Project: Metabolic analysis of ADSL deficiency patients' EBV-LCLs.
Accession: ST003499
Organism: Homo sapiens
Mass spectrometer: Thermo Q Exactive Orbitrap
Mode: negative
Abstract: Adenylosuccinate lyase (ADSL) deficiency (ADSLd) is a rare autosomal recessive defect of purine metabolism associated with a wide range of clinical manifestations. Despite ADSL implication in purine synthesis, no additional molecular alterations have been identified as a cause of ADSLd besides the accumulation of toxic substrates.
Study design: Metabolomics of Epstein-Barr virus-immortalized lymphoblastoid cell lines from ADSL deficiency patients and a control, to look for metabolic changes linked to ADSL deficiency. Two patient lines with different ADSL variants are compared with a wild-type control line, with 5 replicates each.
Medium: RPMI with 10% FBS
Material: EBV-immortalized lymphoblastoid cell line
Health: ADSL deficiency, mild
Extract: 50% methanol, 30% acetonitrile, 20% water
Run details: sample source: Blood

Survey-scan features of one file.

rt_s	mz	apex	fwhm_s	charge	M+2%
764	319.044	1.1e5	10	-	-
764	219.167	7.4e4	8	-	-
764	235.046	5.3e4	13	-	-
764	114.902	5.2e4	29	-	-
764	103.059	4.6e4	36	-	-
765	354.839	9.3e4	23	-	-
765	210.992	5.3e4	9	-	-
765	574.798	5.0e4	13	-	-
766	373.101	2.1e5	10	-	-
766	456.847	1.6e5	31	-	-
766	480.983	8.2e4	18	-	-
766	674.783	7.4e4	15	-	-
766	196.867	7.2e4	9	-	-
766	150.971	7.0e4	10	-	-
766	118.999	5.2e4	15	-	-
766	476.821	4.6e4	16	-	-
766	219.144	4.6e4	23	-	-
766	167.035	4.6e4	34	-	-
766	170.102	4.4e4	5	-	-
768	95.976	6.1e4	15	-	-
768	227.129	5.3e4	18	-	-
768	126.020	5.0e4	39	-	-
768	149.024	4.8e4	10	-	-
769	357.000	1.6e5	10	-	-
769	94.993	7.5e4	9	-	-
769	149.009	7.5e4	13	-	-
769	123.009	6.1e4	13	-	-
769	159.103	5.3e4	56	-	-
769	166.015	4.7e4	10	-	-
769	173.118	4.6e4	42	-	-
770	500.973	6.2e4	11	-	-
770	181.014	5.7e4	26	-	-
770	215.093	5.0e4	72	-	-
771	118.952	4.7e5	32	-	-
771	125.900	1.5e5	8	-	-
771	275.089	8.4e4	9	-	-
771	220.976	8.1e4	32	-	-
771	424.978	6.8e4	14	-	-
771	72.993	4.7e4	34	-	-
773	238.911	2.8e5	85	-	-
773	252.925	2.1e5	68	-	-
773	338.067	9.9e4	9	-	-
773	742.069	6.4e4	13	-	-
773	598.788	6.3e4	11	-	-
773	197.082	5.2e4	45	-	-
773	202.072	4.6e4	67	-	-
774	105.936	4.4e5	11	-	-
774	303.084	2.0e5	10	-	-
774	576.806	1.0e5	26	-	-
774	220.900	1.0e5	63	-	-
774	282.963	1.0e5	10	-	-
774	478.829	9.8e4	20	-	-
774	352.851	9.8e4	31	-	-
774	275.872	7.9e4	25	-	-
774	309.507	6.4e4	10	-	-
774	245.067	6.3e4	44	-	-
774	219.209	4.9e4	11	-	-
775	96.973	1.7e5	18	-	-
775	284.911	6.5e4	11	-	-
775	180.981	6.1e4	20	-	-
775	148.040	4.6e4	23	-	-
775	310.994	4.4e4	39	-	-
776	213.078	9.8e4	343	-	-
776	294.868	6.5e4	13	-	-
776	176.896	4.4e4	19	-	-
778	125.900	1.6e5	11	-	-
778	358.870	1.5e5	39	-	-
778	166.023	7.3e4	10	-	-
778	108.022	6.0e4	84	-	-
778	500.811	4.7e4	31	-	-
779	380.852	8.3e4	32	-	-
779	312.891	5.9e4	32	-	-
779	190.036	4.8e4	20	-	-
780	219.167	7.2e4	6	-	-
780	163.025	7.0e4	33	-	-
780	209.030	6.6e4	20	-	-
780	187.025	5.6e4	42	-	-
780	196.976	4.9e4	30	-	-
781	87.009	3.6e5	25	-	-
781	611.146	3.4e5	14	1	-
781	80.965	3.3e5	540	-	-
781	305.069	3.2e5	9	2	-
781	80.917	2.3e5	28	-	-
781	330.902	7.4e4	24	-	-
781	152.072	5.8e4	33	-	-
781	186.965	4.7e4	30	-	-
781	99.082	4.4e4	16	-	-
783	274.873	3.6e5	35	-	-
783	118.918	1.8e5	9	-	-
783	528.959	1.6e5	24	-	-
783	271.058	7.6e4	10	-	-
783	625.948	7.0e4	13	-	-
784	129.056	4.3e5	42	-	-
784	105.936	4.2e5	14	-	-
784	289.068	3.4e5	10	-	-
784	263.977	7.7e4	25	-	-
784	130.096	6.4e4	38	-	-
784	161.009	5.2e4	19	-	-
784	264.474	5.0e4	15	-	-
784	112.999	4.5e4	28	-	-
785	115.040	4.5e5	37	-	-
785	101.024	4.0e5	37	-	-
785	236.024	3.1e5	9	-	-
785	527.974	1.3e5	23	-	-
785	193.035	7.0e4	49	-	-
785	193.024	6.3e4	34	-	-
785	166.041	5.4e4	19	-	-
785	169.123	5.1e4	25	-	-
785	306.068	4.8e4	13	-	-
786	603.966	9.0e4	20	-	-
786	184.062	8.6e4	53	-	-
786	543.936	8.1e4	19	-	-
788	527.956	4.9e5	24	-	-
788	123.902	4.3e5	85	-	-
788	263.476	3.4e5	20	-	-
788	88.988	2.3e5	52	-	-
788	744.086	2.2e5	11	1	-
788	140.072	1.3e5	66	-	-
788	177.040	7.1e4	72	-	-
788	159.030	5.8e4	81	-	-
788	201.041	5.4e4	49	-	-
788	625.935	5.1e4	10	-	-
788	217.072	4.9e4	29	-	-
788	221.030	4.5e4	24	-	-
788	545.969	4.4e4	29	-	-
789	371.539	6.3e5	11	2	-
789	85.030	3.4e5	48	-	-
789	215.056	9.6e4	67	-	-
789	231.051	6.6e4	29	-	-
789	199.098	6.3e4	83	-	-
789	374.952	5.6e4	23	-	-
790	402.011	3.3e5	16	1	-
790	588.076	1.8e5	10	1	-
790	507.994	1.4e5	23	-	-
790	189.041	1.2e5	48	-	-
790	529.956	1.1e5	23	-	-
790	125.024	6.7e4	108	-	-
790	293.534	6.6e4	5	-	-
790	72.009	5.9e4	19	-	-
791	139.040	5.8e4	32	-	-
791	158.009	5.4e4	28	-	-
791	274.057	4.6e4	5	-	-
791	103.060	4.5e4	23	-	-
793	207.051	5.0e4	61	-	-
793	221.067	4.8e4	46	-	-
793	647.928	4.7e4	24	-	-
794	98.956	1.3e5	11	-	-
794	174.938	7.5e4	6	-	-
794	158.935	5.7e4	11	-	-
794	238.901	5.7e4	9	-	-
795	118.942	1.7e5	13	-	-
795	216.919	1.1e5	11	-	-
795	266.901	6.4e4	5	-	-
795	122.994	6.3e4	22	-	-
797	166.975	5.4e5	9	-	-
797	101.024	3.6e5	11	-	-
797	87.009	3.4e5	42	-	-
797	205.035	1.2e5	24	-	-
797	244.953	1.2e5	8	-	-
797	229.072	7.8e4	86	-	-
797	164.083	4.8e4	120	-	-
797	260.883	4.6e4	14	-	-
798	154.966	3.2e5	42	-	-
798	261.073	2.7e5	9	-	-
798	125.900	1.7e5	24	-	-
798	170.082	8.0e4	172	-	-
798	213.150	4.5e4	15	-	-
799	247.057	5.0e5	8	1	-
799	229.047	7.5e4	8	-	-
799	219.142	5.7e4	23	-	-
799	269.103	4.8e4	11	-	-
800	147.030	3.2e5	55	-	-
800	96.978	1.8e5	8	-	-
800	203.056	6.9e4	58	-	-
800	332.860	5.5e4	38	-	-
800	241.218	5.5e4	145	-	-
800	251.149	4.5e4	67	-	-
800	242.104	4.5e4	56	-	-
802	116.929	6.0e5	32	-	-
803	173.045	1.1e5	114	-	-
803	330.862	5.5e4	32	-	-
803	230.986	5.2e4	42	-	-
803	350.861	5.1e4	19	-	-
803	136.040	4.8e4	52	-	-
804	80.917	3.4e5	23	-	-
804	252.884	2.0e5	57	-	-
804	219.165	9.8e4	110	-	-
804	281.003	4.7e4	24	-	-
805	147.030	3.9e5	50	-	-
805	175.061	2.1e5	71	-	-
805	254.882	2.0e5	46	-	-
805	201.077	6.7e4	65	-	-
805	219.051	6.2e4	33	-	-
807	118.051	5.1e4	214	-	-
807	185.046	4.9e4	45	-	-
808	115.040	4.8e5	31	-	-
808	125.900	1.5e5	13	-	-
808	187.061	8.5e4	153	-	-
808	195.051	5.4e4	34	-	-
808	211.098	4.6e4	33	-	-
809	80.917	3.3e5	27	-	-
809	145.087	6.3e4	17	-	-
809	402.834	5.8e4	52	-	-
809	253.145	4.9e4	59	-	-
809	241.072	4.6e4	24	-	-
811	101.025	4.0e5	13	-	-
812	118.918	1.3e5	27	-	-
813	260.893	1.8e5	94	-	-
813	290.968	1.5e5	10	-	-
814	140.919	2.3e5	48	-	-
814	500.811	5.0e4	14	-	-
814	266.741	5.0e4	132	-	-
814	183.103	4.8e4	155	-	-
816	300.885	1.2e5	121	-	-
816	243.088	5.4e4	84	-	-
816	209.082	4.7e4	17	-	-
817	604.071	2.2e5	9	1	-
817	238.109	8.3e4	220	-	-
817	214.071	5.0e4	19	-	-
818	238.128	1.7e5	211	-	-
818	175.025	1.3e5	18	-	-
818	313.931	1.0e5	62	-	-
818	315.058	5.0e4	24	-	-
819	146.046	5.0e5	5	-	-
819	158.944	3.9e5	211	-	-
819	192.912	3.2e5	8	-	-
819	114.934	2.8e5	5	-	-
819	196.895	2.6e5	5	-	-
819	196.903	2.2e5	8	-	-
819	99.926	1.9e5	5	-	-
819	293.176	1.8e5	56	-	-
819	145.062	1.8e5	10	-	-
819	161.046	1.7e5	162	-	-
819	273.883	1.4e5	8	-	-
819	118.927	1.3e5	6	-	-
819	132.030	1.2e5	5	-	-
819	346.056	9.9e4	9	-	-
819	191.056	8.4e4	53	-	-
819	350.861	7.3e4	5	-	-
819	274.881	6.4e4	13	-	-
819	120.046	6.2e4	46	-	-
819	190.016	5.9e4	5	-	-
819	277.145	5.0e4	20	-	-
819	144.030	4.6e4	17	-	-
819	168.030	4.6e4	18	-	-
821	199.061	6.6e4	75	-	-
822	85.030	3.1e5	8	-	-
822	78.919	3.0e5	69	-	-
823	96.978	2.1e5	8	-	-
823	125.900	1.4e5	26	-	-
825	442.018	2.0e5	28	-	-
827	101.024	3.3e5	8	-	-
827	251.962	9.5e4	17	-	-
827	406.850	4.4e4	70	-	-
828	504.929	1.3e5	23	-	-
830	94.993	1.7e5	53	-	-
830	134.895	1.4e5	5	-	-
830	192.920	1.3e5	213	-	-
831	78.959	5.2e5	10	-	-
832	73.030	4.0e5	8	-	-
832	117.019	2.9e5	57	-	-
832	76.970	2.4e5	13	-	-
832	235.954	2.0e5	112	-	-
832	125.900	1.3e5	24	-	-
832	462.068	5.6e4	6	-	-
833	230.530	1.3e5	10	-	-
835	129.056	4.2e5	71	-	-
835	142.917	2.3e5	295	-	-
835	505.933	4.6e4	15	-	-
835	198.937	4.5e4	107	-	-
836	422.088	9.3e4	10	-	-
836	248.024	8.2e4	13	-	-
836	484.967	4.8e4	15	-	-
837	94.993	2.0e5	5	-	-
837	96.973	5.9e4	24	-	-
840	78.959	4.6e5	10	-	-
841	103.999	3.2e5	24	-	-
841	219.141	4.4e4	17	-	-
842	101.024	3.5e5	31	-	-
842	85.030	3.2e5	89	-	-
842	103.060	4.4e4	17	-	-
844	382.822	5.3e4	25	-	-
845	94.978	4.6e4	93	-	-
846	183.077	4.7e4	97	-	-
848	125.900	1.3e5	14	-	-
849	73.030	4.3e5	458	-	-
849	173.957	1.7e5	207	-	-
849	264.909	1.7e5	181	-	-
849	579.028	1.5e5	11	-	-
849	366.857	6.1e4	46	-	-
849	96.973	4.4e4	20	-	-
850	78.919	3.2e5	37	-	-
850	170.102	4.9e4	46	-	-
853	94.993	2.1e5	15	-	-
853	118.918	9.9e4	6	-	-
854	87.009	3.3e5	37	-	-
855	224.916	3.0e5	163	-	-
855	280.874	1.0e5	197	-	-
856	96.985	7.4e4	290	-	-
858	98.967	2.1e5	296	-	-
858	481.978	8.4e4	47	-	-
859	78.959	4.1e5	20	-	-
859	80.917	3.4e5	34	-	-
859	94.993	2.6e5	8	-	-
859	96.977	2.6e5	40	-	-
859	76.970	2.2e5	14	-	-
859	174.955	1.2e5	206	-	-
859	110.000	7.0e4	100	-	-
862	102.056	5.8e5	10	-	-
862	117.019	2.6e5	66	-	-
862	240.144	6.3e4	205	-	-
863	101.024	3.3e5	8	-	-
863	258.892	1.2e5	197	-	-
864	232.925	1.5e5	149	-	-
865	126.905	1.5e5	325	-	-
865	125.061	4.9e4	41	-	-
865	283.155	4.4e4	126	-	-
868	131.083	1.3e5	14	-	-
868	219.209	4.7e4	17	-	-
870	125.900	1.2e5	15	-	-
872	94.993	2.6e5	9	-	-
872	94.978	4.8e4	19	-	-
873	164.035	1.6e5	268	-	-
876	76.970	2.1e5	9	-	-
876	125.900	1.2e5	6	-	-
878	111.009	7.5e4	8	-	-
878	223.029	6.4e4	165	-	-
879	103.015	6.2e4	93	-	-
879	85.013	5.6e4	64	-	-
882	105.936	5.6e5	287	-	-
882	125.900	1.1e5	22	-	-
883	103.999	2.6e5	6	-	-
883	227.093	5.8e4	170	-	-
885	95.980	3.6e5	46	-	-
885	80.917	3.2e5	14	-	-
885	358.901	4.7e4	18	-	-
887	94.978	4.7e4	19	-	-
887	116.940	4.4e4	8	-	-
888	94.993	3.5e5	20	-	-
888	346.845	9.8e4	155	-	-
888	209.009	4.8e4	11	-	-
890	302.052	3.0e5	10	1	-
890	76.970	2.3e5	18	-	-
890	154.947	2.0e5	182	-	-
891	78.919	3.0e5	18	-	-
891	111.009	8.1e4	76	-	-
891	118.927	7.1e4	97	-	-
891	159.528	6.8e4	10	-	-
891	216.051	6.1e4	10	-	-
891	170.102	5.1e4	89	-	-
892	118.918	8.4e4	8	-	-
892	342.045	7.4e4	10	-	-
895	338.989	7.0e4	102	-	-
896	219.165	9.8e4	182	-	-
896	267.160	4.5e4	48	-	-
900	521.984	8.0e4	55	-	-
900	94.977	4.4e4	6	-	-
902	118.918	6.6e4	8	-	-
905	129.056	4.0e5	66	-	-
905	101.024	3.7e5	43	-	-
905	80.917	2.9e5	5	-	-
905	78.959	2.7e5	5	-	-
909	129.092	5.4e5	13	-	-
911	115.040	4.4e5	64	-	-
911	80.917	3.4e5	15	-	-
914	115.004	8.8e4	123	-	-
915	269.140	5.2e4	39	-	-
915	112.999	5.0e4	27	-	-
916	94.977	4.5e4	22	-	-
920	95.980	3.3e5	27	-	-
920	78.959	2.3e5	8	-	-
920	256.891	6.3e4	27	-	-
921	125.900	1.4e5	39	-	-
921	196.867	7.8e4	250	-	-
921	123.947	5.9e4	8	-	-
924	145.098	1.9e5	14	-	-
925	125.900	1.2e5	6	-	-
928	85.030	2.9e5	39	-	-
928	291.896	5.0e4	20	-	-
928	118.918	4.9e4	10	-	-
930	281.003	4.4e4	70	-	-
933	129.092	6.1e5	53	-	-
933	125.900	1.3e5	9	-	-
934	117.019	2.6e5	61	-	-
935	101.024	3.5e5	53	-	-
935	279.233	4.6e4	82	-	-
937	78.959	2.3e5	16	-	-
939	134.895	1.5e5	5	-	-
939	114.934	1.4e5	8	-	-
940	78.959	2.2e5	39	-	-
942	102.056	5.8e5	10	-	-
944	94.993	4.5e5	22	-	-
945	239.140	4.4e5	300	-	-
945	123.902	3.8e5	71	-	-
947	156.078	4.6e4	18	-	-
948	301.051	8.0e4	11	-	-
948	229.062	5.3e4	14	-	-
949	123.902	3.8e5	9	-	-
949	131.083	3.7e5	14	-	-
949	195.086	2.9e5	14	-	-
